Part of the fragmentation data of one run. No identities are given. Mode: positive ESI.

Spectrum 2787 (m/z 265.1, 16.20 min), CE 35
122.1 (272), 144.2 (173), 145.2 (163), 149.1 (401), 159.0 (513), 208.1 (670), 209.2 (515), 219.2 (150), 224.3 (234), 231.1 (110), 235.5 (382), 236.3 (218), 237.4 (238), 238.3 (117), 246.1 (222), 247.2 (568), 248.2 (999), 249.3 (180)

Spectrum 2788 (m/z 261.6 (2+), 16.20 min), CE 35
205.4 (181), 233.4 (999), 342.1 (52), 343.1 (20), 402.9 (40), 403.8 (48)

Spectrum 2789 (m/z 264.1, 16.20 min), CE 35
146.2 (39), 148.8 (32), 207.2 (147), 208.1 (999), 218.2 (33), 219.2 (59), 221.4 (38), 222.2 (187), 232.5 (43), 235.5 (397), 236.2 (292), 241.7 (26), 245.1 (38), 246.1 (209), 247.1 (89), 248.2 (28), 249.2 (152), 264.3 (114)

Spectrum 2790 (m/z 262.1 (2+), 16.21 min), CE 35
205.8 (175), 233.8 (999), 342.2 (44), 343.1 (55), 403.9 (66), 404.8 (46)

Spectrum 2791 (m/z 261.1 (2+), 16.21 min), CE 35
204.9 (180), 232.9 (999), 341.1 (37), 342.1 (37), 402.8 (53)

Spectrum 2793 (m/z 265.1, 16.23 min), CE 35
122.0 (435), 144.0 (167), 145.1 (183), 149.1 (365), 159.1 (299), 177.0 (284), 208.0 (999), 209.2 (827), 219.2 (198), 220.2 (196), 222.3 (190), 224.3 (231), 235.4 (426), 236.2 (345), 246.1 (227), 247.2 (758), 248.2 (782), 249.2 (281)

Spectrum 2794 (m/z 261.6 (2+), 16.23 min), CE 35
205.3 (191), 233.4 (999), 341.1 (28), 342.1 (52), 343.2 (25), 402.7 (42), 403.8 (64)

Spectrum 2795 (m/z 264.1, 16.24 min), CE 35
145.8 (47), 177.2 (44), 201.2 (37), 208.0 (999), 217.1 (65), 218.3 (84), 219.1 (54), 221.2 (38), 222.3 (170), 223.2 (55), 234.3 (36), 235.4 (485), 236.2 (289), 245.4 (57), 246.2 (250), 247.1 (75), 249.3 (93), 264.2 (113)

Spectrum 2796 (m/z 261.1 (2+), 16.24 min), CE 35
204.6 (72), 205.2 (128), 232.9 (999), 243.2 (26), 341.1 (49), 342.2 (36), 401.8 (27), 402.8 (70), 403.9 (24)

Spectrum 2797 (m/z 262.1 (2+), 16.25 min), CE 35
205.8 (212), 233.8 (999), 342.1 (52), 343.1 (52), 403.8 (60), 404.8 (42)

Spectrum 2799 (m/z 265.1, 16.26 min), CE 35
122.1 (535), 144.1 (275), 149.1 (441), 159.2 (410), 177.1 (310), 208.2 (491), 209.2 (758), 219.3 (303), 222.3 (225), 223.3 (220), 224.3 (321), 235.5 (549), 236.2 (588), 237.4 (350), 246.2 (478), 247.1 (812), 248.2 (999), 249.2 (246)

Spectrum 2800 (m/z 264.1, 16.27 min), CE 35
201.1 (73), 205.2 (70), 207.3 (177), 208.2 (999), 217.1 (178), 218.2 (108), 222.2 (374), 223.2 (90), 234.4 (80), 235.4 (523), 236.2 (311), 245.3 (99), 246.1 (624), 247.2 (236), 248.2 (78), 249.3 (301), 255.0 (105), 264.3 (177)

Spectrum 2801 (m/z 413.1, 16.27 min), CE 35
160.1 (458), 161.2 (41), 326.1 (79), 327.3 (91), 328.3 (97), 368.6 (21), 369.2 (144), 370.2 (999), 371.3 (198), 397.2 (92)

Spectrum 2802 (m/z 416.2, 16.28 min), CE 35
132.2 (22), 160.1 (550), 161.2 (58), 326.4 (53), 327.3 (131), 328.2 (161), 369.7 (33), 370.4 (540), 371.3 (999), 372.3 (177), 397.3 (47), 398.2 (118)

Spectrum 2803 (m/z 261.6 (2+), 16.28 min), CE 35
205.4 (184), 214.2 (21), 215.2 (38), 216.2 (39), 232.6 (43), 233.4 (999), 234.2 (24), 243.2 (73), 244.1 (56), 245.1 (71), 247.3 (27), 341.1 (26), 342.2 (44), 402.9 (47), 403.9 (58)

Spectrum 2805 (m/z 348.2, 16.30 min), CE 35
117.1 (31), 135.1 (999), 136.1 (73), 169.1 (30), 182.1 (36), 245.1 (123), 258.1 (20), 301.2 (27), 302.2 (36), 303.2 (59), 311.2 (89), 312.1 (74), 313.2 (29), 328.5 (34), 329.2 (217), 330.1 (173), 331.1 (85), 337.4 (21)

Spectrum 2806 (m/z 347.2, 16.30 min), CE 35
117.0 (32), 135.0 (999), 136.0 (35), 182.1 (27), 245.1 (131), 257.1 (25), 301.1 (38), 302.0 (22), 311.2 (90), 329.0 (236), 330.1 (27)

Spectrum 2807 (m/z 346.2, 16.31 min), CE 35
117.1 (45), 135.1 (999), 136.1 (33), 182.2 (58), 223.1 (26), 290.3 (26), 300.5 (58), 301.4 (23), 310.3 (108), 317.5 (36), 327.3 (33), 328.2 (267), 329.4 (27), 337.5 (37)

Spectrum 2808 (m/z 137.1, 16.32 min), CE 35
81.0 (32), 90.0 (999), 91.0 (43), 95.1 (49), 118.9 (44), 120.0 (61)

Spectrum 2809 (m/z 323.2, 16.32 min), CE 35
157.1 (999), 158.1 (87), 177.2 (45), 191.1 (64), 207.1 (87), 208.1 (122), 222.6 (44), 254.3 (40), 268.5 (84), 269.1 (502), 279.2 (99), 281.3 (39), 282.2 (64), 297.2 (41), 306.5 (119), 307.2 (310), 308.3 (39), 315.7 (105)

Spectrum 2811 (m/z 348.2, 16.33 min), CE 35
117.0 (27), 135.0 (999), 136.0 (71), 182.2 (32), 302.2 (29), 311.1 (42), 312.2 (24), 329.1 (43), 330.1 (65)

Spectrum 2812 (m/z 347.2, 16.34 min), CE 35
117.0 (44), 135.1 (999), 136.1 (42), 245.2 (29), 301.3 (23), 329.2 (39)

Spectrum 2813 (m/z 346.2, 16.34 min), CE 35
117.1 (34), 135.0 (999), 136.1 (42), 182.1 (30), 301.1 (24), 310.3 (28), 327.4 (23), 328.2 (71)

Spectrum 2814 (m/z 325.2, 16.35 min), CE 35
146.1 (24), 157.1 (999), 158.0 (88), 190.1 (36), 191.1 (51), 201.3 (21), 206.9 (36), 208.1 (27), 220.2 (21), 252.5 (24), 269.2 (138), 279.1 (34), 282.3 (22), 306.2 (27), 307.2 (107), 308.3 (21), 325.5 (21)

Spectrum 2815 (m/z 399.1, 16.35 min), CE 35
126.1 (43), 144.0 (999), 145.1 (66), 146.1 (22), 311.2 (47), 312.2 (520), 313.2 (43), 355.3 (45), 356.2 (142), 382.1 (39), 383.2 (94)

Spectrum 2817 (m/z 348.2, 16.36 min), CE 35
117.1 (42), 135.1 (999), 136.1 (74), 182.1 (31), 329.3 (28), 330.1 (25)

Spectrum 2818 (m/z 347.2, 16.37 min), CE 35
117.1 (31), 135.0 (999), 136.1 (42), 329.2 (34)

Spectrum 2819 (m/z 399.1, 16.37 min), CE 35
126.0 (50), 144.0 (999), 145.0 (60), 146.1 (23), 311.2 (66), 312.1 (531), 313.3 (23), 355.2 (48), 356.3 (138), 382.2 (31), 383.3 (90)

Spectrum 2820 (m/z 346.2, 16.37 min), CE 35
117.1 (43), 135.0 (999), 136.1 (38), 301.1 (24), 328.3 (43)

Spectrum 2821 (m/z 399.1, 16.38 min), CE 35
126.1 (43), 144.0 (999), 145.1 (60), 310.3 (29), 311.3 (195), 312.2 (341), 313.3 (23), 354.2 (50), 355.2 (100), 356.3 (31), 381.2 (42), 382.2 (79)

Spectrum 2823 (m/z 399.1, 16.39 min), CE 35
126.1 (40), 144.0 (999), 145.1 (100), 146.2 (34), 311.4 (98), 312.2 (425), 313.2 (48), 314.1 (26), 355.2 (48), 356.3 (101), 382.2 (35), 383.3 (63)

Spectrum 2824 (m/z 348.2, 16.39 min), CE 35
117.1 (45), 135.0 (999), 136.1 (53)

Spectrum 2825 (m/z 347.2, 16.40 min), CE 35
117.0 (42), 135.0 (999), 136.1 (36)

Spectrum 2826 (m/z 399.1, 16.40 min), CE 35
126.1 (42), 144.1 (999), 145.1 (52), 310.4 (36), 311.2 (167), 312.2 (357), 313.3 (21), 354.2 (61), 355.2 (84), 356.2 (30), 381.3 (39), 382.2 (81)

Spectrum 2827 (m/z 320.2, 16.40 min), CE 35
135.1 (999), 136.1 (75), 157.2 (71), 169.9 (48), 170.7 (38), 236.0 (26), 237.0 (49), 237.8 (65), 258.9 (42), 301.6 (113), 302.8 (399)

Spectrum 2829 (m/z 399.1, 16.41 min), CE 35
126.0 (43), 144.1 (999), 145.1 (92), 146.0 (34), 311.2 (79), 312.2 (449), 313.3 (41), 354.3 (20), 355.2 (59), 356.3 (110), 382.1 (48), 383.2 (65)

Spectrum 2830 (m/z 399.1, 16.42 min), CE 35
126.0 (47), 144.0 (999), 145.1 (51), 310.4 (39), 311.2 (158), 312.2 (357), 313.1 (21), 354.2 (60), 355.2 (105), 356.3 (31), 381.3 (48), 382.3 (71)

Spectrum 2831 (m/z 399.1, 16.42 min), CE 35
126.0 (47), 144.0 (999), 145.1 (29), 310.2 (86), 311.2 (150), 312.3 (335), 354.2 (137), 355.2 (26), 381.3 (95)

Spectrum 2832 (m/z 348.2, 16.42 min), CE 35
117.1 (35), 135.0 (999), 136.1 (50)

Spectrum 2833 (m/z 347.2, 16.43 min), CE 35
117.0 (34), 135.0 (999), 136.0 (36)

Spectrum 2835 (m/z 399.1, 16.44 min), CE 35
126.1 (39), 144.0 (999), 145.1 (82), 146.2 (32), 311.3 (67), 312.2 (486), 313.2 (34), 355.2 (53), 356.3 (116), 382.2 (43), 383.2 (58)

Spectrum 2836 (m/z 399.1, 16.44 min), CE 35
126.0 (50), 144.0 (999), 145.1 (45), 310.4 (34), 311.3 (186), 312.2 (336), 354.3 (51), 355.2 (84), 356.2 (30), 381.2 (38), 382.2 (79)

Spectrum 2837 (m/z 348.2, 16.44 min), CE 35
117.1 (34), 135.0 (999), 136.1 (40)

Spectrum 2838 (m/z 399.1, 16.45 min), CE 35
126.1 (44), 144.0 (999), 145.1 (27), 310.3 (81), 311.3 (149), 312.2 (293), 353.3 (21), 354.2 (131), 355.3 (28), 381.2 (92)

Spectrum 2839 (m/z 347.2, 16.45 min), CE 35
117.1 (34), 135.1 (999), 136.1 (38)

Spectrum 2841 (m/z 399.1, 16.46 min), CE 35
126.1 (51), 144.1 (999), 145.1 (84), 311.2 (100), 312.2 (473), 313.2 (42), 354.2 (22), 355.2 (55), 356.3 (108), 382.3 (49), 383.3 (60)

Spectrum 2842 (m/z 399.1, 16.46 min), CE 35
126.1 (41), 144.0 (999), 145.0 (39), 310.3 (25), 311.3 (189), 312.2 (363), 354.4 (66), 355.2 (92), 356.2 (38), 381.3 (51), 382.2 (78)

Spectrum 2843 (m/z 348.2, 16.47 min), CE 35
117.2 (31), 135.0 (999), 136.1 (45)

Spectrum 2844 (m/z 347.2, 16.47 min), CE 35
117.1 (40), 135.1 (999), 136.1 (40), 329.3 (47)

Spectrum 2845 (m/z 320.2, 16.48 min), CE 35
135.0 (999), 136.1 (63), 157.1 (49), 170.3 (25), 236.9 (22), 301.8 (54), 302.7 (433)

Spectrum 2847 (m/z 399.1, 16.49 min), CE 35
126.0 (45), 144.1 (999), 145.1 (70), 146.1 (31), 311.2 (88), 312.2 (440), 313.2 (45), 354.2 (24), 355.3 (56), 356.2 (98), 382.2 (51), 383.2 (88)

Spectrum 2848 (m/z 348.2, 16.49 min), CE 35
117.1 (35), 135.1 (999), 136.1 (41), 330.2 (54)

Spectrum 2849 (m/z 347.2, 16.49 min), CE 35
117.0 (39), 135.0 (999), 136.1 (35), 301.4 (27), 329.2 (81)

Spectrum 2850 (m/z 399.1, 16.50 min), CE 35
126.0 (43), 144.0 (999), 145.0 (42), 310.3 (38), 311.2 (164), 312.2 (357), 354.2 (83), 355.2 (98), 356.3 (32), 381.3 (50), 382.2 (85)

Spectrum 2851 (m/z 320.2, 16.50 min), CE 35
135.1 (999), 136.1 (70), 157.2 (79), 274.2 (24), 301.4 (64), 302.2 (253), 302.9 (291), 311.5 (22), 320.4 (20)

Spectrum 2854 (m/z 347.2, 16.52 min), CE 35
117.1 (50), 135.0 (999), 136.1 (33), 301.3 (33), 311.2 (36), 328.5 (54), 329.2 (175)

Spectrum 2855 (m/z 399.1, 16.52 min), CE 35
126.0 (40), 144.1 (999), 145.1 (49), 311.2 (64), 312.2 (523), 313.3 (24), 354.2 (40), 355.3 (70), 356.3 (134), 382.2 (53), 383.2 (120)

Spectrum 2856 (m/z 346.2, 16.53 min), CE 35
135.1 (999), 136.1 (50), 161.1 (75), 178.2 (93), 185.4 (56), 186.2 (294), 230.0 (105), 231.2 (395), 274.2 (70), 275.2 (214), 292.2 (81), 293.1 (250), 300.2 (71), 301.3 (61), 310.1 (66), 327.4 (90), 328.3 (393), 329.1 (72)

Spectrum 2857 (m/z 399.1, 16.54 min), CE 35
126.0 (46), 144.0 (999), 145.1 (34), 310.1 (28), 311.2 (195), 312.2 (337), 337.2 (20), 354.2 (154), 355.3 (116), 356.2 (36), 381.4 (96), 382.2 (110), 383.2 (54)

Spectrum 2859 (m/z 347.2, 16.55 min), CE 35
117.1 (31), 135.0 (999), 136.1 (52), 161.3 (35), 163.0 (44), 186.2 (105), 231.2 (162), 275.3 (67), 287.1 (27), 288.0 (48), 293.2 (106), 300.3 (44), 301.2 (91), 310.3 (40), 312.4 (29), 328.3 (244), 329.2 (359), 330.2 (308)

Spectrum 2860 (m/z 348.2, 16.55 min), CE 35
117.1 (38), 135.1 (999), 136.1 (50), 162.3 (20), 163.0 (29), 285.1 (25), 288.4 (52), 301.3 (33), 302.3 (85), 303.4 (34), 312.2 (63), 313.3 (23), 329.4 (83), 330.3 (640), 331.2 (55), 338.7 (45)

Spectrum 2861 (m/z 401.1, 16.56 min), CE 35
126.1 (52), 144.1 (999), 145.1 (45), 311.4 (97), 312.2 (499), 313.2 (25), 354.2 (80), 355.1 (83), 356.2 (161), 382.2 (61), 383.2 (138), 384.3 (23)

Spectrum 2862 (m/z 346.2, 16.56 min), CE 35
135.0 (778), 162.6 (41), 178.2 (104), 186.0 (272), 230.5 (59), 231.1 (349), 275.2 (203), 292.5 (52), 293.2 (235), 299.2 (55), 300.1 (58), 300.8 (67), 310.2 (118), 311.2 (38), 327.1 (47), 328.2 (999), 329.2 (121), 337.6 (56)

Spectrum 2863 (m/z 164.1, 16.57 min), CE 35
117.1 (935), 118.1 (123), 146.0 (999)

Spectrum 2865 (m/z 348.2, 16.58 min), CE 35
117.0 (62), 135.1 (999), 136.0 (75), 162.4 (61), 163.0 (104), 285.3 (51), 287.6 (47), 301.3 (116), 302.4 (156), 303.3 (71), 304.1 (60), 311.2 (98), 312.3 (115), 313.3 (155), 329.2 (671), 330.3 (814), 331.2 (758), 338.5 (57)

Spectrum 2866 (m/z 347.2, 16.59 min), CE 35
117.2 (26), 135.0 (707), 136.1 (27), 162.9 (50), 179.2 (33), 186.1 (23), 284.2 (31), 286.6 (27), 287.7 (51), 300.2 (47), 301.1 (70), 302.0 (34), 311.2 (127), 312.1 (20), 324.2 (22), 329.1 (999), 329.9 (93), 338.2 (37)

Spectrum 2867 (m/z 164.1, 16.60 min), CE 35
117.0 (936), 118.1 (126), 120.0 (23), 146.0 (999), 154.8 (30)

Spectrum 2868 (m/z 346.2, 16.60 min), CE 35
135.1 (418), 161.2 (35), 178.1 (61), 186.1 (109), 231.1 (181), 275.1 (88), 283.1 (43), 286.5 (36), 293.2 (82), 299.0 (85), 300.1 (87), 301.2 (81), 310.1 (105), 311.3 (41), 328.2 (999), 329.1 (86), 336.6 (57), 337.5 (79)

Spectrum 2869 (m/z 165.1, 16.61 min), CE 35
118.0 (961), 121.1 (36), 123.1 (32), 124.1 (21), 137.2 (45), 147.0 (999), 155.9 (51)

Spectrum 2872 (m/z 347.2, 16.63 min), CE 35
135.0 (564), 162.3 (25), 284.2 (26), 286.1 (28), 287.5 (37), 288.8 (32), 293.4 (24), 300.3 (56), 301.2 (55), 302.1 (33), 303.2 (33), 311.2 (119), 312.3 (42), 317.3 (32), 329.2 (999), 330.1 (59), 337.9 (76), 338.8 (29)

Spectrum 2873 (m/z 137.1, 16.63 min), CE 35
81.1 (36), 90.0 (999), 91.0 (40), 95.1 (51), 109.1 (40), 119.1 (43), 120.1 (58)

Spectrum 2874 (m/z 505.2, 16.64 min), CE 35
146.0 (49), 206.2 (221), 208.2 (171), 224.2 (68), 325.2 (999), 343.0 (182), 487.3 (73)

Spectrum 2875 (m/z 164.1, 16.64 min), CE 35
108.1 (23), 117.0 (821), 118.0 (122), 136.1 (39), 146.0 (999), 154.8 (33)

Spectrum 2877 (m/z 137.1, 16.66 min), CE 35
81.0 (57), 89.0 (282), 90.1 (999), 91.1 (113), 95.1 (51), 109.0 (37), 115.2 (27), 116.2 (20), 117.1 (31), 118.2 (24), 119.0 (76), 120.0 (97), 126.1 (32)

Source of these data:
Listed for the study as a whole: Medicago truncatula, blank sample
Instrument: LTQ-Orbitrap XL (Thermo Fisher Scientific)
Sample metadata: organism: Medicago truncatula; treatment: 13C-labeled; cultivar: Jemalong A17
Data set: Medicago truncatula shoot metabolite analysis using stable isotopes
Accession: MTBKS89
